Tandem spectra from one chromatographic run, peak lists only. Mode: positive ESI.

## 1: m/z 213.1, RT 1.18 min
65.6(12), 98.0(22), 99.5(18), 107.0(19), 108.5(34), 116.0(21), 135.0(15), 135.1(17), 137.0(100), 137.5(19), 139.5(12), 146.0(79), 146.5(26), 147.0(21), 147.5(17), 169.1(12), 176.0(31), 195.1(13)

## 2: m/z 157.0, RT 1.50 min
98.0(19), 99.0(12), 99.5(18), 107.0(100), 108.5(20), 109.0(7), 116.0(64), 117.0(12), 117.5(13), 124.0(8), 125.5(7), 129.0(7), 129.5(8), 134.0(14), 137.0(22), 138.0(12), 138.5(7), 146.0(22)

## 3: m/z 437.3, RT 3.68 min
127.4(7), 133.1(6), 164.2(6), 197.0(6), 197.2(6), 218.2(6), 222.9(6), 266.1(6), 280.4(6), 300.4(7), 329.1(8), 343.1(7), 361.2(10), 365.1(7), 382.1(7), 421.0(9), 437.2(100), 437.3(6)

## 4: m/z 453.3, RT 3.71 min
221.5(4), 247.9(4), 295.0(4), 297.3(4), 299.8(4), 301.2(5), 329.5(5), 368.0(4), 373.9(4), 376.9(4), 380.1(4), 394.9(4), 395.9(4), 398.7(6), 408.0(4), 437.0(5), 444.3(5), 453.2(100)

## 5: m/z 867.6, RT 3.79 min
173.0(4), 312.5(6), 437.2(9), 438.2(5), 453.2(100), 454.2(25), 455.2(25), 456.2(5), 767.5(4)

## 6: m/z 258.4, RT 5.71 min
77.8(6), 88.1(8), 100.0(6), 110.1(7), 160.1(6), 183.0(7), 184.0(6), 185.0(6), 207.2(6), 207.8(6), 209.9(6), 215.2(8), 224.9(6), 229.0(8), 231.0(7), 256.3(7), 256.3(24), 258.3(100)

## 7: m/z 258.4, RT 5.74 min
97.1(6), 111.1(6), 121.2(6), 128.1(8), 138.1(9), 149.1(9), 157.1(7), 161.1(7), 180.0(6), 181.1(6), 197.0(8), 215.9(7), 224.2(8), 227.0(8), 235.1(6), 256.3(8), 256.3(27), 258.3(100)

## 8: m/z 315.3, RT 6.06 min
61.7(7), 204.1(7), 211.9(9), 218.1(8), 224.9(8), 232.0(9), 232.9(11), 235.1(8), 249.0(8), 254.0(9), 255.3(8), 259.0(9), 267.9(9), 296.0(8), 297.2(9), 313.2(17), 315.2(100), 315.4(7)

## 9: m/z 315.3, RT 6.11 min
65.4(3), 124.0(3), 134.1(3), 135.1(4), 156.2(4), 249.9(3), 268.7(3), 271.9(3), 272.2(3), 274.1(3), 277.1(4), 294.0(3), 299.7(4), 307.1(3), 313.1(3), 313.2(12), 315.1(3), 315.2(100)

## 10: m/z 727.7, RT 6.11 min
150.0(6), 167.9(6), 257.1(5), 269.2(6), 288.9(5), 299.2(5), 317.1(5), 373.9(4), 381.8(5), 390.8(6), 439.1(4), 452.2(5), 491.0(5), 522.8(5), 630.0(5), 680.7(6), 727.5(100), 727.6(6)

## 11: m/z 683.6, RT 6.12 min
258.9(9), 299.2(8), 301.1(8), 316.2(8), 345.2(9), 352.9(9), 361.2(9), 557.3(8), 563.3(9), 581.0(7), 585.8(7), 592.8(8), 597.3(7), 604.5(8), 664.5(8), 683.4(100), 683.5(8), 683.8(8)

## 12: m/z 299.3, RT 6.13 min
81.2(3), 81.9(3), 93.1(3), 96.1(3), 123.1(3), 135.1(3), 147.1(3), 153.9(3), 185.0(3), 194.0(3), 250.5(3), 258.3(5), 279.2(3), 283.3(3), 284.0(3), 289.2(3), 299.1(4), 299.2(100)

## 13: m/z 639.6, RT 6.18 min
75.5(2), 155.1(3), 159.0(3), 225.1(3), 232.1(3), 287.1(3), 294.2(2), 299.2(4), 300.0(3), 302.5(2), 483.8(2), 555.1(2), 569.7(2), 575.0(2), 576.5(2), 624.8(2), 638.1(3), 639.4(100)

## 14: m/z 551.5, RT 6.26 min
80.3(2), 126.1(3), 215.1(3), 215.1(3), 227.1(3), 235.1(3), 263.1(3), 289.9(3), 331.2(3), 346.9(4), 365.2(3), 366.0(3), 399.9(3), 430.8(3), 465.2(4), 486.6(3), 510.0(3), 551.4(100)

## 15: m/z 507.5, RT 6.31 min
58.7(4), 136.1(3), 138.1(4), 184.4(4), 188.1(4), 243.1(3), 288.9(5), 311.2(4), 346.2(4), 362.9(4), 391.4(4), 392.8(4), 415.2(3), 421.2(7), 450.5(3), 451.6(3), 478.8(3), 507.3(100)

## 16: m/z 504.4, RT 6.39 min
165.1(17), 285.6(19), 286.9(16), 297.4(17), 328.9(18), 337.4(15), 371.2(15), 385.9(17), 388.1(20), 391.1(17), 393.2(16), 409.9(16), 421.2(29), 423.2(18), 438.9(18), 480.3(23), 502.4(16), 504.2(100)

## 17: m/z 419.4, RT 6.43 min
167.0(5), 197.0(4), 220.9(5), 222.8(4), 224.9(5), 245.2(5), 292.9(5), 298.9(5), 301.9(4), 328.9(6), 333.2(5), 350.1(5), 378.5(5), 381.0(5), 395.2(5), 414.2(4), 419.2(44), 419.3(100)

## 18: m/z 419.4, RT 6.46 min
144.0(6), 154.6(8), 213.2(6), 214.9(6), 287.1(7), 295.1(7), 300.9(6), 307.2(6), 342.9(7), 350.9(8), 358.8(7), 376.1(6), 377.9(7), 406.8(7), 417.2(7), 419.2(35), 419.3(100), 419.8(8)

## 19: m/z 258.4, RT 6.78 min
97.1(9), 111.1(9), 117.1(10), 124.9(8), 129.0(8), 136.1(8), 142.1(10), 145.8(8), 158.1(8), 175.1(14), 180.0(12), 197.9(10), 207.2(9), 220.0(8), 230.0(8), 237.0(11), 241.2(8), 258.3(100)

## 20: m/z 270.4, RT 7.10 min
50.9(9), 127.0(9), 135.1(10), 147.0(10), 157.1(9), 177.0(9), 192.9(9), 217.1(9), 220.1(10), 228.2(10), 230.2(10), 232.0(10), 240.1(10), 251.2(10), 252.0(11), 255.1(9), 268.1(10), 270.3(100)

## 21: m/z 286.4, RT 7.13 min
59.5(3), 70.4(3), 76.4(3), 125.8(3), 135.8(2), 168.1(3), 183.4(4), 186.7(3), 204.9(3), 206.1(3), 229.0(3), 269.1(3), 270.6(3), 284.3(3), 284.3(4), 284.3(12), 284.7(3), 286.3(100)

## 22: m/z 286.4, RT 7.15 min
66.6(3), 83.4(4), 110.3(3), 151.1(3), 176.0(3), 193.4(3), 215.0(3), 216.8(3), 220.9(6), 222.9(3), 231.0(3), 245.0(3), 268.3(5), 269.3(3), 276.9(3), 284.3(5), 284.3(20), 286.3(100)

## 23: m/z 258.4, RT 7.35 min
128.9(6), 135.6(6), 149.1(7), 164.8(7), 180.0(6), 187.1(6), 191.0(6), 194.9(6), 204.4(6), 206.8(6), 223.0(7), 254.5(6), 256.3(7), 256.3(11), 258.2(6), 258.2(6), 258.2(7), 258.3(100)

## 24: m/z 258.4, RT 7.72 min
66.9(8), 73.1(9), 111.1(9), 123.1(9), 126.1(9), 144.1(9), 161.1(14), 174.1(9), 179.0(9), 183.5(9), 189.0(13), 198.1(9), 216.6(12), 233.6(9), 240.3(15), 254.4(8), 256.3(31), 258.3(100)

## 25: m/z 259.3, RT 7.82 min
97.1(5), 107.1(5), 109.3(5), 161.1(11), 162.1(5), 163.1(8), 171.0(5), 177.1(8), 180.6(5), 185.1(7), 234.5(6), 241.2(14), 242.2(11), 255.2(5), 257.2(5), 257.3(7), 259.2(100), 259.3(13)

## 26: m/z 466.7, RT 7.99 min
159.0(8), 171.0(8), 173.1(9), 209.0(8), 223.1(8), 273.1(8), 289.9(10), 299.2(8), 332.9(8), 353.3(10), 354.3(9), 397.3(9), 419.2(10), 427.2(8), 431.9(9), 464.8(8), 466.3(14), 466.5(100)

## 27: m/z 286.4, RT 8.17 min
111.1(4), 135.1(4), 148.9(5), 199.2(5), 216.4(5), 216.6(5), 220.9(16), 221.0(4), 240.9(6), 250.9(4), 251.0(4), 255.7(5), 269.5(4), 284.3(8), 284.3(6), 286.2(5), 286.3(100), 286.4(4)

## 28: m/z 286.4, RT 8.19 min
81.2(3), 171.6(4), 174.9(4), 186.2(3), 215.0(5), 215.2(4), 220.9(12), 226.2(3), 234.9(4), 240.3(4), 253.2(4), 261.2(4), 268.3(3), 269.0(3), 269.3(6), 284.3(5), 284.3(3), 286.3(100)

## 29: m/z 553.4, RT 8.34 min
240.9(4), 245.0(4), 263.1(4), 308.9(4), 375.8(4), 404.3(5), 419.2(7), 419.8(5), 420.9(4), 436.6(4), 441.3(4), 464.7(4), 478.8(4), 483.4(4), 509.4(4), 523.8(4), 553.3(100), 553.4(4)

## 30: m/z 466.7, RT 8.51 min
181.0(5), 242.3(3), 263.9(3), 265.0(3), 268.8(4), 287.2(3), 287.6(3), 385.2(4), 400.4(5), 410.1(4), 417.6(4), 421.4(3), 428.8(4), 463.3(4), 466.3(15), 466.4(4), 466.5(100), 466.8(4)

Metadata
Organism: Cyanobacteria
Instrument: maXis
Study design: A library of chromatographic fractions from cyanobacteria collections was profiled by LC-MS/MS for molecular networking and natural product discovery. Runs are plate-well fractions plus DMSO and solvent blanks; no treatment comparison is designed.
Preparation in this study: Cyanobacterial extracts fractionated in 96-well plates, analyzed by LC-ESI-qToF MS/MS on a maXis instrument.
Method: LC-ESI-qToF MS/MS, maXis
Study: Cyanobacteria
